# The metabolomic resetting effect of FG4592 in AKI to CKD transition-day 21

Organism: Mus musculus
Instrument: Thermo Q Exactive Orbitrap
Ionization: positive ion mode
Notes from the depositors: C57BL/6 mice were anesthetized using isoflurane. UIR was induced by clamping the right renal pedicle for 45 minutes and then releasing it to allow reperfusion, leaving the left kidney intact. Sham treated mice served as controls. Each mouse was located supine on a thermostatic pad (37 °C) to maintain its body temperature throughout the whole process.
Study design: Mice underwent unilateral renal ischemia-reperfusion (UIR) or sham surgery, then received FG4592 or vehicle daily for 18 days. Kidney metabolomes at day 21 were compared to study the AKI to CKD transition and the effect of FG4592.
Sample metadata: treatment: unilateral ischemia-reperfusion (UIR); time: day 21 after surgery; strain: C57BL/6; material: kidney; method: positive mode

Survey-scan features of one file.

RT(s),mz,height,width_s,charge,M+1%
642,129.1,3.9e5,14,-,-
642,128.1,3.2e5,15,-,-
642,200.0,3.0e5,9,-,-
642,146.1,2.5e5,32,-,-
642,122.1,2.0e5,37,-,-
642,153.1,2.0e5,31,-,-
642,148.1,1.6e5,75,-,-
644,166.1,1.3e6,171,1,15
644,144.1,1.0e6,101,-,-
644,136.1,8.6e5,6,-,-
644,101.1,7.5e5,17,-,-
644,130.1,6.0e5,6,-,-
644,110.5,4.4e5,14,-,-
644,291.1,3.4e5,8,-,-
644,98.1,2.7e5,202,-,-
644,110.1,2.2e5,97,-,-
644,133.1,2.0e5,8,-,-
644,185.1,1.9e5,11,-,-
645,139.0,5.8e5,58,-,-
645,151.1,5.2e5,15,-,-
645,256.3,3.6e5,21,1,21
647,171.1,2.2e6,24,-,-
647,101.1,1.7e6,18,-,-
647,301.1,9.3e5,50,-,-
647,237.2,3.0e5,29,-,-
647,284.3,2.7e5,34,-,-
647,170.1,1.8e5,138,-,-
648,144.1,9.5e5,8,-,-
648,88.1,5.3e5,213,-,-
648,151.1,5.0e5,8,-,-
648,251.2,2.0e5,8,-,-
648,181.1,1.9e5,11,-,-
648,168.1,1.7e5,41,-,-
648,211.1,1.6e5,11,-,-
650,146.1,4.5e5,27,-,-
650,174.1,2.9e5,47,-,-
650,128.1,2.5e5,26,-,-
650,200.2,2.3e5,12,-,-
650,137.1,1.9e5,9,-,-
652,116.1,2.2e6,26,-,-
